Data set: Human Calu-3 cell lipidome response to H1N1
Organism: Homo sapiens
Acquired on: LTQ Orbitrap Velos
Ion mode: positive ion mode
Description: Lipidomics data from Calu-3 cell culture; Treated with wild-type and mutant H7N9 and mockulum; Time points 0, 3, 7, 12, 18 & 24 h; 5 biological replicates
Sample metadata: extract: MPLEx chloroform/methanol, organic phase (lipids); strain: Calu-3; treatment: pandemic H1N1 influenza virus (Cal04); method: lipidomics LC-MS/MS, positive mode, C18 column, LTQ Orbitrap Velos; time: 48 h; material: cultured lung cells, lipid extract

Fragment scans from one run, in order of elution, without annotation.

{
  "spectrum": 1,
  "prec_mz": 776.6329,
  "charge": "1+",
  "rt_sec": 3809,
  "mz_values": [652.6860, 591.6843, 185.9941, 184.9944, 184.0011],
  "intensity_values": [3, 14, 14, 29, 100]
}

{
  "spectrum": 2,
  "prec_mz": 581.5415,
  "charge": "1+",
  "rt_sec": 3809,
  "mz_values": [581.5328, 525.0930, 505.1251, 487.1163, 451.0788, 268.2681, 267.2648, 240.2367, 239.2338, 151.1456, 138.1340, 137.1308, 125.1309, 124.1185, 123.1153, 111.1155, 110.1031, 109.0998, 98.1033, 97.1000, 96.0876, 95.0844],
  "intensity_values": [100, 12, 5, 11, 7, 7, 8, 11, 15, 5, 6, 13, 6, 12, 30, 16, 16, 51, 8, 34, 23, 80]
}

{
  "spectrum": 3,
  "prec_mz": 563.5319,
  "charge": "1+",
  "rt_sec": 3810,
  "mz_values": [547.2824, 307.8934, 307.2256, 297.2466, 289.2906, 257.2563, 249.1743, 223.1069, 222.1801, 219.1028, 205.2088, 193.2034, 191.1142, 177.1318, 163.1677, 153.0580, 151.0517, 149.0381, 137.1665, 135.0787, 123.1159, 121.1309],
  "intensity_values": [4, 13, 100, 9, 49, 8, 12, 7, 3, 3, 7, 3, 11, 5, 7, 3, 6, 14, 12, 10, 3, 5]
}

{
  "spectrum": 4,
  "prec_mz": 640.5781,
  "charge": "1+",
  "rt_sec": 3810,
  "mz_values": [640.5829, 622.6030, 619.4141, 585.2145, 529.1607, 451.1541, 395.0903, 313.2996, 312.2957, 311.2906, 292.2941, 284.2893, 283.2591, 266.2801, 264.2645, 213.9136, 147.1150, 136.0567, 115.0026, 104.9741, 96.9718, 95.0841],
  "intensity_values": [5, 26, 5, 6, 11, 6, 100, 5, 8, 15, 6, 22, 30, 25, 20, 4, 7, 4, 5, 4, 4, 9]
}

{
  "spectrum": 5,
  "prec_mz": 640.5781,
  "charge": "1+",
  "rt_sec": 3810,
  "mz_values": [623.6153, 622.6974, 605.6245, 604.7300, 388.4514, 367.3471, 356.4398, 341.3592, 339.2834, 313.2760, 311.2852, 284.3239, 283.3336, 264.3034],
  "intensity_values": [64, 100, 71, 5, 3, 62, 2, 16, 13, 54, 6, 4, 8, 7]
}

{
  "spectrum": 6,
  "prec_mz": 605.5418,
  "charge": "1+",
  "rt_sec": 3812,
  "mz_values": [605.5402, 293.2795, 279.1107, 275.2693, 267.2646, 265.2489, 247.2383, 239.2333, 165.1614, 163.1458, 149.1303, 137.1305, 135.1149, 125.1307, 123.1152, 121.0995, 111.1153, 109.0998, 107.0841, 97.0999, 95.0843, 93.0686],
  "intensity_values": [100, 11, 3, 5, 4, 11, 5, 7, 4, 5, 10, 11, 18, 4, 23, 17, 17, 48, 6, 34, 65, 6]
}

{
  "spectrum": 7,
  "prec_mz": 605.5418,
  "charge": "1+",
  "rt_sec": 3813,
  "mz_values": [588.8009, 587.8884, 531.6656, 349.3343, 340.2086, 331.1115, 321.3228, 313.2744, 294.2729, 293.2513, 275.3000, 267.2928, 265.2786, 247.1774, 239.2653, 221.2159, 193.1846, 167.0953, 165.1630, 149.1554, 137.0341, 135.1435],
  "intensity_values": [6, 7, 16, 23, 7, 5, 24, 13, 17, 79, 16, 45, 100, 27, 34, 7, 6, 5, 5, 7, 6, 9]
}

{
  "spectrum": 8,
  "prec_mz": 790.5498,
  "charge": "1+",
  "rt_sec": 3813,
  "mz_values": [785.5865, 772.8539, 734.1875, 714.7280, 666.7727, 649.6919, 648.6667, 644.5450, 532.5491, 506.4670, 504.4160, 184.1106],
  "intensity_values": [8, 19, 25, 13, 100, 18, 26, 41, 30, 14, 11, 45]
}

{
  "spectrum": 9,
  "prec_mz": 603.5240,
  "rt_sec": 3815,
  "mz_values": [587.0520, 585.6252, 529.7175, 511.4382, 337.3651, 321.2969, 319.2724, 266.2070, 265.2213, 253.2508, 252.2370, 245.2526, 163.1419],
  "intensity_values": [43, 35, 27, 32, 19, 44, 46, 25, 87, 100, 48, 23, 41]
}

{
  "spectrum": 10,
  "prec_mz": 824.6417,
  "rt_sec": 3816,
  "mz_values": [765.7437, 701.5444, 662.8126, 646.8768, 645.4929, 644.6899, 632.7535, 264.3055, 184.0393],
  "intensity_values": [19, 5, 36, 8, 3, 100, 4, 4, 5]
}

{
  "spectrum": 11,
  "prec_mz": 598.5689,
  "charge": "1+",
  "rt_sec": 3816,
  "mz_values": [594.3309, 582.1711, 581.4180, 580.5329, 574.2350, 569.9208, 556.6043, 543.2094, 542.3285, 535.6734, 529.9170, 401.3840, 393.3354, 271.2661, 245.2824],
  "intensity_values": [29, 64, 33, 55, 59, 31, 100, 36, 33, 78, 36, 45, 52, 73, 57]
}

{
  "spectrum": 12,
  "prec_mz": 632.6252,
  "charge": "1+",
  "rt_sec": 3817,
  "mz_values": [632.6238, 615.6193, 369.3862, 283.2784, 282.2750, 267.2838, 266.2805, 265.2682, 264.2647, 253.2683, 252.2649, 121.0995, 109.0999, 97.0999, 95.0843],
  "intensity_values": [4, 3, 3, 14, 20, 2, 3, 75, 100, 9, 13, 3, 2, 2, 5]
}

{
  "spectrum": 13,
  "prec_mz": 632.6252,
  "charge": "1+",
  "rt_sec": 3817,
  "mz_values": [615.6685, 603.6860, 368.3857, 283.2545, 282.2936, 265.2497, 264.2532],
  "intensity_values": [100, 15, 3, 4, 5, 34, 42]
}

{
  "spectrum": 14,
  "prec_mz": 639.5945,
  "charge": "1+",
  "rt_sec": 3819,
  "mz_values": [621.5046, 583.5937, 580.2778, 569.7781, 541.3768, 527.6788, 457.3993, 415.4166, 397.7704, 337.2512, 312.3761, 311.3179, 283.2842, 281.1662, 225.1678, 184.1553],
  "intensity_values": [22, 21, 24, 32, 14, 10, 21, 35, 16, 16, 77, 100, 29, 9, 22, 27]
}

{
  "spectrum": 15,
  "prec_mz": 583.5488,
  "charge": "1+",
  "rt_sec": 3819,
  "mz_values": [579.9714, 566.4716, 565.5397, 554.9405, 554.2307, 548.5826, 527.2799, 523.5975, 514.4604, 500.5941, 474.5760, 458.4384, 413.4558, 395.4077, 376.2651, 362.3967, 321.1870, 295.3218, 285.3305, 279.2841, 203.2010, 188.0762],
  "intensity_values": [5, 26, 100, 54, 9, 17, 20, 8, 21, 17, 8, 12, 18, 4, 13, 29, 13, 8, 46, 20, 10, 9]
}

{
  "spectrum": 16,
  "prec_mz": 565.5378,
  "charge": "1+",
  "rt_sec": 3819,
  "mz_values": [565.5452, 327.3328, 310.3051, 299.3015, 282.2746, 239.2327, 151.1461, 137.1300, 135.1151, 126.1340, 125.1306, 124.1184, 123.1151, 121.0993, 112.1186, 111.1153, 110.1025, 109.0998, 98.1031, 97.0999, 96.0876, 95.0843],
  "intensity_values": [28, 4, 10, 5, 14, 4, 3, 4, 4, 4, 9, 5, 7, 6, 18, 46, 4, 18, 35, 100, 10, 28]
}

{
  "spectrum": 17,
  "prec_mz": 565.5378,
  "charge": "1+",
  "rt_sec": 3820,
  "mz_values": [556.0977, 555.2448, 548.3918, 547.6010, 533.5163, 522.5452, 510.3776, 509.4204, 506.1985, 453.4994, 397.2228, 369.1050, 349.1294, 335.0961, 313.3262, 309.2885, 308.3440, 243.1275, 211.2077, 197.1990, 169.2175, 134.9889],
  "intensity_values": [23, 97, 59, 26, 21, 46, 39, 100, 28, 40, 40, 13, 20, 38, 47, 37, 29, 16, 25, 16, 14, 22]
}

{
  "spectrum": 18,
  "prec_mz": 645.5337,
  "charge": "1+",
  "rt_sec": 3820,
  "mz_values": [645.5317, 627.4500, 375.0618, 361.2640, 341.2994, 339.2837, 333.1982, 292.2934, 278.2804, 265.2699, 264.2638, 225.0738, 199.1530, 152.9254, 123.1154, 121.0996, 111.1155, 109.0998, 99.0780, 97.0996, 95.0843, 93.0685],
  "intensity_values": [100, 2, 2, 6, 16, 28, 2, 6, 10, 2, 7, 2, 2, 2, 3, 5, 5, 8, 2, 10, 12, 3]
}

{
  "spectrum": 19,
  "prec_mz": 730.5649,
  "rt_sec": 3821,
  "mz_values": [675.1953, 392.2867, 367.3152, 364.2559, 339.2842, 294.3112, 265.2487, 184.0704, 95.0843],
  "intensity_values": [3, 17, 27, 5, 100, 4, 2, 11, 2]
}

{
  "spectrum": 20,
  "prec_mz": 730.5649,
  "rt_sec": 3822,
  "mz_values": [712.6208, 711.7903, 675.2830, 670.6063, 645.7498, 589.7250, 392.3132, 367.3976, 364.2679, 339.2575, 184.0664],
  "intensity_values": [21, 3, 8, 3, 2, 3, 100, 8, 19, 22, 4]
}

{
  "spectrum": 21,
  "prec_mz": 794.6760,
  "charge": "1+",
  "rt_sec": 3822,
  "mz_values": [632.6244, 616.6301, 614.6138, 368.3837, 282.2751, 264.2647, 252.2651, 184.0706],
  "intensity_values": [3, 5, 2, 3, 11, 100, 12, 8]
}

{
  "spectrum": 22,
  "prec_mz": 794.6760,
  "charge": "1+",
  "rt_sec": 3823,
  "mz_values": [735.5984, 632.6902, 616.6981, 614.6840, 602.7048, 368.4297, 264.2528],
  "intensity_values": [7, 32, 16, 100, 4, 3, 49]
}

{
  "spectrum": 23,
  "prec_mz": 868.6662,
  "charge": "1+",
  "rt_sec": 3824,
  "mz_values": [850.7666, 849.8207, 840.8987, 835.7316, 825.7047, 809.6274, 808.6469, 786.6317, 783.6636, 781.7004, 770.8448, 685.6976, 683.6997, 661.8611, 601.6454, 586.5521, 584.4598, 544.4156, 490.3799, 488.5480, 208.0234, 184.0794],
  "intensity_values": [14, 4, 5, 6, 5, 19, 7, 15, 5, 8, 6, 5, 10, 10, 3, 3, 4, 5, 12, 3, 5, 100]
}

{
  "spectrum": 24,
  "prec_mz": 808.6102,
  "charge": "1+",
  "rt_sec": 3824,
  "mz_values": [603.5247, 448.3501, 389.3007, 361.2678, 350.3729, 203.1760, 184.0704, 164.0058, 146.9795, 135.1148, 133.0991, 129.0526, 121.0994, 120.9643, 119.0838, 109.0997, 107.0839, 105.0686, 97.0998, 95.0843, 93.0686, 91.0530],
  "intensity_values": [9, 12, 8, 23, 37, 10, 100, 38, 73, 12, 13, 11, 19, 43, 21, 15, 15, 13, 14, 27, 17, 16]
}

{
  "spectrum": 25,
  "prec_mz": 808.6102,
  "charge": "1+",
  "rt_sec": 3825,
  "mz_values": [790.8882, 776.5693, 766.8157, 765.8142, 764.5568, 754.6437, 751.7305, 750.2365, 749.6016, 667.7257, 662.5482, 646.5761, 630.7679, 629.3628, 628.7194, 625.5456, 618.7435, 600.6327, 573.4086, 541.4579, 448.2945, 267.2265],
  "intensity_values": [8, 18, 6, 24, 11, 5, 6, 6, 100, 7, 5, 48, 14, 16, 59, 15, 6, 8, 8, 5, 6, 7]
}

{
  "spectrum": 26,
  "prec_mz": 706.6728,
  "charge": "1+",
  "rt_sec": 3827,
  "mz_values": [580.3535, 264.2642, 185.0741, 184.0706],
  "intensity_values": [4, 3, 3, 100]
}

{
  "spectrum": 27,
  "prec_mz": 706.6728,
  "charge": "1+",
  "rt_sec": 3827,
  "mz_values": [689.6758, 688.4325, 648.9633, 627.5693, 609.8230, 607.3688, 587.6641, 583.7067, 581.5253, 580.5402, 579.3129, 573.4229, 565.6417, 564.7137, 523.4707, 513.4763, 483.2040, 469.4008, 451.3284, 449.5391, 386.3603, 184.1243],
  "intensity_values": [5, 9, 4, 5, 6, 4, 4, 18, 38, 100, 25, 6, 7, 5, 4, 6, 4, 14, 4, 6, 4, 39]
}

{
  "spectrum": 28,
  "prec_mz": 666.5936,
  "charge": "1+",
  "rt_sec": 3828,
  "mz_values": [649.6324, 648.7474, 631.6104, 610.5363, 367.3238, 356.3576, 339.3019, 311.2869],
  "intensity_values": [39, 15, 45, 3, 33, 5, 30, 100]
}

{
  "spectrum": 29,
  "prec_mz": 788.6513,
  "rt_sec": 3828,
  "mz_values": [775.9761, 771.3148, 770.7112, 732.4828, 730.7015, 729.6125, 547.0856, 532.5732, 504.3022, 503.3640, 490.2236, 489.4261, 475.2044, 474.1167, 464.5200, 380.9478, 348.3914, 184.9691, 184.1016],
  "intensity_values": [3, 6, 26, 7, 4, 11, 6, 7, 10, 5, 8, 12, 6, 9, 5, 5, 10, 4, 100]
}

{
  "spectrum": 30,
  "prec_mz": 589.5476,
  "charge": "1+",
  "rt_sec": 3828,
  "mz_values": [589.5487, 323.2903, 307.2955, 265.2505, 264.2647, 247.2383, 177.1612, 165.1620, 163.1458, 151.1458, 149.1304, 137.1307, 135.1150, 125.1308, 123.1152, 121.0996, 111.1154, 109.0998, 107.0842, 97.1000, 95.0843, 93.0686],
  "intensity_values": [12, 4, 4, 6, 2, 4, 2, 2, 4, 3, 7, 5, 9, 9, 10, 11, 51, 21, 5, 100, 26, 4]
}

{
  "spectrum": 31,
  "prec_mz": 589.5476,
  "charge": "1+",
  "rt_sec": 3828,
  "mz_values": [572.8655, 571.6363, 508.5342, 379.4612, 335.2915, 323.3265, 308.3203, 307.2680, 293.2371, 290.2283, 289.2357, 283.2677, 266.2213, 265.2063, 247.2042, 233.2225, 193.1870, 191.1800, 190.1941, 179.1267, 149.1211, 135.1447],
  "intensity_values": [10, 21, 4, 5, 5, 19, 11, 100, 6, 7, 51, 4, 4, 14, 11, 7, 8, 8, 4, 8, 13, 12]
}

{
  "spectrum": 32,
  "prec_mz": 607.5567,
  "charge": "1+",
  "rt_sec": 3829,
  "mz_values": [495.2634, 283.2795, 266.2718, 265.2683, 264.2649, 149.1298, 137.1299, 136.1187, 135.1150, 124.1181, 123.1152, 122.1031, 121.0997, 111.1154, 110.1031, 109.0998, 107.0841, 98.1030, 97.0999, 96.0877, 95.0843, 93.0687],
  "intensity_values": [9, 10, 42, 60, 26, 12, 9, 9, 31, 11, 26, 15, 31, 26, 19, 58, 12, 14, 63, 26, 100, 18]
}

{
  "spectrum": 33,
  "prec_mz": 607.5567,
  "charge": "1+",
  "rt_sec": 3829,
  "mz_values": [589.6204, 577.6742, 571.5336, 551.4141, 533.6406, 495.4393, 343.3048, 342.2994, 341.3217, 340.1279, 339.2789, 323.3621, 283.2822, 269.2402, 268.2494, 267.2943, 266.1703, 265.2232, 249.2497, 248.2295, 247.2494, 151.1428],
  "intensity_values": [100, 3, 2, 19, 7, 3, 4, 5, 4, 2, 22, 6, 5, 3, 9, 11, 21, 15, 3, 5, 6, 4]
}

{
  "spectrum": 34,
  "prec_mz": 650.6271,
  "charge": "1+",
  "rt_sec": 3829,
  "mz_values": [650.6353, 632.6227, 558.5287, 492.0815, 384.3768, 368.3180, 367.3100, 340.2854, 339.2831, 284.2906, 266.2808, 265.2675, 264.2653, 153.1249, 135.1145, 125.1280, 123.1148, 121.1005, 111.1156, 109.0993, 97.1001, 95.0842],
  "intensity_values": [100, 12, 2, 2, 4, 3, 2, 4, 3, 13, 10, 13, 9, 2, 3, 2, 2, 3, 3, 6, 5, 7]
}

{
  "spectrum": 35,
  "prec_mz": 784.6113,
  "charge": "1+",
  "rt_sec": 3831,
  "mz_values": [766.6013, 446.3336, 421.3618, 395.3459, 393.3308, 392.2867, 390.2721, 367.3098, 339.2842, 311.2530, 294.3116, 292.2946, 184.0704, 135.1147, 123.1157, 121.0998, 111.1158, 109.0999, 97.0999, 95.0845],
  "intensity_values": [2, 4, 8, 37, 100, 16, 4, 2, 26, 5, 12, 3, 58, 3, 3, 3, 2, 3, 4, 5]
}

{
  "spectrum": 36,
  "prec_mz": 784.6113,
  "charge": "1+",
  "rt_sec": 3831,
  "mz_values": [766.6648, 741.6082, 725.5410, 643.7148, 474.4342, 446.3788, 421.4918, 418.3014, 395.3685, 393.3783, 392.2975, 390.2905, 364.3072, 339.2748, 184.0216],
  "intensity_values": [33, 4, 8, 3, 7, 24, 4, 3, 10, 37, 100, 26, 9, 3, 3]
}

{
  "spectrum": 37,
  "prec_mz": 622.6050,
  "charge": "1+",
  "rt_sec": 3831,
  "mz_values": [622.6128, 609.9810, 605.4053, 604.6390, 591.8094, 590.4972, 580.6685, 565.9631, 564.9323, 562.4747, 531.4226, 509.0070, 505.4926, 480.4505, 461.4767, 454.4772, 401.3231, 369.1839, 336.2418, 288.2502, 283.0723, 264.2797],
  "intensity_values": [70, 7, 14, 100, 4, 8, 3, 11, 5, 6, 4, 3, 4, 5, 5, 7, 4, 3, 3, 4, 8, 5]
}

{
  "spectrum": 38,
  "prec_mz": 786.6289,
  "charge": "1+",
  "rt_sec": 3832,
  "mz_values": [768.7611, 763.2739, 728.7490, 727.6755, 726.2883, 656.5083, 645.8798, 546.3782, 522.3820, 474.4686, 447.2265, 396.3982, 395.3419, 394.4577, 393.2918, 390.3676, 370.3436, 314.3680, 184.0164],
  "intensity_values": [21, 3, 3, 15, 3, 2, 22, 2, 3, 4, 4, 2, 4, 11, 11, 4, 3, 2, 100]
}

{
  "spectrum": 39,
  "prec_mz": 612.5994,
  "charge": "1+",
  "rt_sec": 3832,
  "mz_values": [595.7350, 366.4160, 357.0623, 264.2404],
  "intensity_values": [2, 5, 3, 100]
}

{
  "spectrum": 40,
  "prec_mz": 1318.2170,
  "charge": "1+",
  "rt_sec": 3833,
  "mz_values": [1300.8059, 1288.1602, 1258.3577, 1256.3781, 1214.2020, 1196.0240, 1173.8837, 1165.2035, 1159.7252, 1141.7708, 1109.8660, 1107.6428, 1068.8127, 1053.8014, 1019.0342, 1007.7789, 985.7692, 953.9318, 930.1844, 871.6617, 670.6709, 586.4607],
  "intensity_values": [37, 11, 15, 12, 12, 7, 8, 7, 9, 9, 6, 10, 8, 7, 8, 9, 9, 8, 7, 7, 100, 9]
}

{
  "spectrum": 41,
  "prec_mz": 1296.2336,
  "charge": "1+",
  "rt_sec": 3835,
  "mz_values": [1279.4596, 1265.8970, 1260.8221, 1240.6636, 1239.3739, 1191.9330, 1166.4451, 1155.8287, 1044.0320, 1021.7966, 1014.6458, 985.6097, 950.8802, 949.0294, 880.0618, 879.1133, 825.8268, 783.5316, 742.1910, 674.9673, 635.9225, 631.2977],
  "intensity_values": [100, 50, 58, 35, 92, 31, 59, 25, 49, 53, 27, 28, 28, 48, 27, 35, 25, 38, 37, 27, 35, 32]
}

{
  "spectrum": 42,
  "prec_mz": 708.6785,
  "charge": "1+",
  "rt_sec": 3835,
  "mz_values": [701.4832, 667.2188, 607.3861, 584.0085, 551.3196, 548.1013, 547.8687, 498.4774, 495.2590, 375.0844, 306.3405, 302.1332, 266.0559, 202.1073, 186.0767, 185.0741, 184.0703, 149.0928, 133.8755, 133.0842, 129.0524, 95.9421],
  "intensity_values": [7, 15, 19, 5, 26, 7, 6, 6, 17, 6, 7, 7, 6, 7, 10, 21, 100, 7, 7, 12, 8, 6]
}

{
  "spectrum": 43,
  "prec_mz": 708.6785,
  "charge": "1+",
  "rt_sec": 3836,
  "mz_values": [708.6689, 699.5645, 692.5717, 691.5427, 690.6466, 689.9716, 667.3654, 666.7550, 663.4368, 650.7112, 649.7423, 648.4497, 632.7383, 603.4951, 585.6326, 582.3723, 581.4149, 567.7952, 563.6298, 412.4770, 374.8617, 184.0754],
  "intensity_values": [100, 6, 11, 67, 41, 5, 22, 13, 91, 40, 8, 15, 23, 5, 14, 11, 9, 15, 15, 6, 6, 10]
}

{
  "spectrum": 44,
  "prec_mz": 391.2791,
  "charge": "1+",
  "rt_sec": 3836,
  "mz_values": [391.2743, 293.2990, 167.0313, 149.0211],
  "intensity_values": [3, 12, 3, 100]
}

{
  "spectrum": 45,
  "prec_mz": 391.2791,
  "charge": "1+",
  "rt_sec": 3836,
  "mz_values": [373.1442, 363.3370, 294.2585, 293.3653, 195.0812],
  "intensity_values": [5, 3, 100, 7, 2]
}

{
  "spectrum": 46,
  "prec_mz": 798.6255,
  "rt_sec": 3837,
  "mz_values": [780.8108, 768.0729, 755.7065, 739.5122, 711.7682, 675.6158, 636.8540, 615.6651, 591.5465, 542.5703, 488.3584, 478.4341, 388.3459, 184.0469],
  "intensity_values": [9, 6, 3, 100, 6, 2, 4, 6, 6, 3, 2, 2, 2, 11]
}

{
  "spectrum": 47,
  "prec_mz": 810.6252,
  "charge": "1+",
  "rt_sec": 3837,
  "mz_values": [810.6262, 751.5545, 627.5947, 627.5072, 605.5923, 603.5279, 474.3643, 421.3613, 393.3307, 390.2704, 376.3879, 365.3000, 339.2845, 337.2690, 264.2646, 252.2652, 207.9950, 184.0706, 146.9796, 109.0996, 97.1000, 95.0843],
  "intensity_values": [7, 37, 8, 15, 12, 6, 15, 38, 13, 6, 6, 6, 19, 81, 46, 8, 24, 100, 55, 6, 6, 8]
}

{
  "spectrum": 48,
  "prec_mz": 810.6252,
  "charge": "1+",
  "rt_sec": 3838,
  "mz_values": [792.8002, 780.6388, 751.5856, 648.6570, 632.7694, 631.6945, 630.6803, 627.6234, 618.7169, 474.3866, 264.3238],
  "intensity_values": [5, 6, 33, 40, 9, 2, 100, 3, 4, 2, 4]
}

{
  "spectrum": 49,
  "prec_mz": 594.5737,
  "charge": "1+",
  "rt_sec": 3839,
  "mz_values": [586.2103, 577.6371, 576.6691, 564.3809, 553.5332, 551.3745, 548.5007, 534.4510, 529.4824, 497.4362, 417.3795, 410.2042, 407.2614, 400.8799, 400.1997, 342.0005, 341.0981, 328.2284, 315.3913, 310.3233, 309.3591, 281.0954],
  "intensity_values": [5, 29, 5, 11, 10, 8, 19, 6, 8, 14, 7, 8, 7, 11, 13, 6, 8, 44, 5, 100, 31, 10]
}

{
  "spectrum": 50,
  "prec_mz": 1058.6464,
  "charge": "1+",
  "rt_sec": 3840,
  "mz_values": [1040.9196, 1027.0912, 1022.7665, 1002.7998, 998.8123, 843.1506, 834.5653, 828.6141, 820.9745, 774.7596, 749.5385, 649.3934, 648.1958, 622.5208, 608.1358, 581.4121, 526.2033, 525.3704, 468.0631, 453.0127, 431.3416, 390.0141],
  "intensity_values": [93, 24, 34, 100, 41, 23, 22, 35, 23, 24, 40, 39, 25, 26, 23, 35, 21, 28, 22, 54, 44, 23]
}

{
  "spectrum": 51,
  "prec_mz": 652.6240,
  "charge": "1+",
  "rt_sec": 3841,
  "mz_values": [634.6401, 616.6302, 368.3835, 311.2898, 302.3010, 297.2745, 284.2907, 266.2805, 109.0998, 95.0844],
  "intensity_values": [100, 7, 18, 7, 9, 8, 39, 21, 2, 3]
}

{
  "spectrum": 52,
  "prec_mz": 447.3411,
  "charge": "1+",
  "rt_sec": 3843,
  "mz_values": [447.3349, 389.4026, 351.2932, 349.3609, 308.7551, 305.7523, 281.9442, 219.1845, 178.0824, 167.0310, 158.0612, 157.9787, 149.0210, 123.0639, 97.0087],
  "intensity_values": [22, 4, 3, 14, 3, 3, 4, 4, 3, 4, 3, 3, 100, 3, 3]
}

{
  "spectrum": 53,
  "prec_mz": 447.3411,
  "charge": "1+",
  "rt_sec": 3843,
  "mz_values": [442.2072, 438.3462, 436.1602, 431.1215, 430.3521, 429.7281, 411.4603, 401.3896, 389.2287, 381.4302, 350.7439, 349.3249, 341.4182, 332.3717, 307.1616, 295.2018, 294.2984, 289.2130, 263.0479, 259.1089, 208.0875, 149.0893],
  "intensity_values": [16, 8, 12, 37, 16, 44, 16, 12, 7, 18, 9, 32, 7, 8, 18, 10, 9, 100, 9, 24, 15, 15]
}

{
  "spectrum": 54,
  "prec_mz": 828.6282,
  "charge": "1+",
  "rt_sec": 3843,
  "mz_values": [824.8844, 811.8506, 810.7733, 810.0497, 801.0651, 795.4707, 770.3224, 769.7209, 768.5850, 743.5411, 688.6310, 687.5706, 667.0024, 563.8080, 547.2927, 501.9908, 445.3229, 406.3639, 207.8412, 186.0808, 185.1167, 184.0544],
  "intensity_values": [6, 10, 33, 9, 4, 5, 7, 5, 9, 4, 8, 100, 4, 6, 15, 5, 4, 6, 5, 5, 16, 90]
}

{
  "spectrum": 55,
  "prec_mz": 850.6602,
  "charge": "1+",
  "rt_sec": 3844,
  "mz_values": [841.2404, 832.6860, 820.6094, 808.4575, 807.6351, 792.8350, 791.6045, 790.5117, 782.7312, 776.8037, 766.6782, 763.4858, 752.6930, 727.6396, 709.7659, 667.6552, 643.8181, 593.5620, 582.5201, 530.2567, 493.4765, 184.0176],
  "intensity_values": [3, 13, 3, 3, 100, 4, 81, 11, 3, 3, 3, 7, 5, 20, 68, 11, 6, 3, 7, 3, 3, 47]
}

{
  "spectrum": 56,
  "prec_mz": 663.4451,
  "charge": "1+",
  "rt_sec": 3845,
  "mz_values": [645.7446, 644.7183, 607.3691, 551.3014],
  "intensity_values": [4, 4, 100, 17]
}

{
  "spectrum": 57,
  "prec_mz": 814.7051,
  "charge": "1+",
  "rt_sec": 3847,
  "mz_values": [796.7753, 755.6611, 754.5741, 727.1093, 673.8074, 652.7255, 629.7693, 478.4277, 185.0148, 183.9933],
  "intensity_values": [12, 2, 3, 4, 4, 43, 3, 2, 4, 100]
}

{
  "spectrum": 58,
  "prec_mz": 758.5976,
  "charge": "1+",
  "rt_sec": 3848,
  "mz_values": [740.6572, 617.6194, 503.2117, 448.5026, 446.3811, 420.3579, 395.3870, 392.3097, 390.3544, 367.3510, 364.2740, 339.3363, 281.0579, 266.3116, 184.0243],
  "intensity_values": [36, 7, 4, 2, 3, 63, 29, 100, 5, 26, 84, 10, 3, 2, 12]
}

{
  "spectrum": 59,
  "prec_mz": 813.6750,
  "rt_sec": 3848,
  "mz_values": [804.2714, 795.7129, 791.7289, 771.7867, 754.5968, 753.5886, 727.3094, 726.6515, 725.6865, 715.6714, 672.8165, 634.1361, 628.7485, 606.4315, 585.5496, 531.3502, 492.7541, 489.3003, 488.2503, 487.1463, 207.9966, 183.9851],
  "intensity_values": [8, 23, 3, 4, 52, 10, 3, 17, 4, 15, 6, 5, 7, 10, 3, 6, 3, 17, 4, 8, 13, 100]
}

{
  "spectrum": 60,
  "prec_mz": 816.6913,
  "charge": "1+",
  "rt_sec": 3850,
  "mz_values": [798.7111, 757.6288, 654.8541, 631.7380, 184.9891, 184.0229],
  "intensity_values": [14, 4, 4, 3, 11, 100]
}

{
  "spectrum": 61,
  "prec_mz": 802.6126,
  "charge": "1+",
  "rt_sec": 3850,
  "mz_values": [784.6965, 759.7241, 661.7186, 561.4476, 539.5344, 390.4221, 369.1291, 186.0660, 185.0336, 184.0273],
  "intensity_values": [9, 14, 69, 2, 2, 2, 2, 9, 29, 100]
}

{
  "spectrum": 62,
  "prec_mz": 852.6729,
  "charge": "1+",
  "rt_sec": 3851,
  "mz_values": [851.1237, 839.7716, 810.3062, 809.5822, 808.4824, 806.9871, 797.3739, 794.4503, 793.5820, 765.6543, 729.7012, 719.6183, 711.7494, 669.8044, 667.5189, 645.8794, 608.3506, 584.3483, 516.2339, 384.9074, 263.0579, 184.0247],
  "intensity_values": [14, 7, 7, 41, 6, 4, 6, 6, 100, 4, 15, 4, 60, 6, 8, 8, 4, 5, 5, 5, 5, 98]
}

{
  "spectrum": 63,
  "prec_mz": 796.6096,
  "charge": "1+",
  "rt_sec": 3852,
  "mz_values": [737.5801, 635.3122, 634.6935, 616.6461, 265.2963],
  "intensity_values": [96, 5, 100, 4, 2]
}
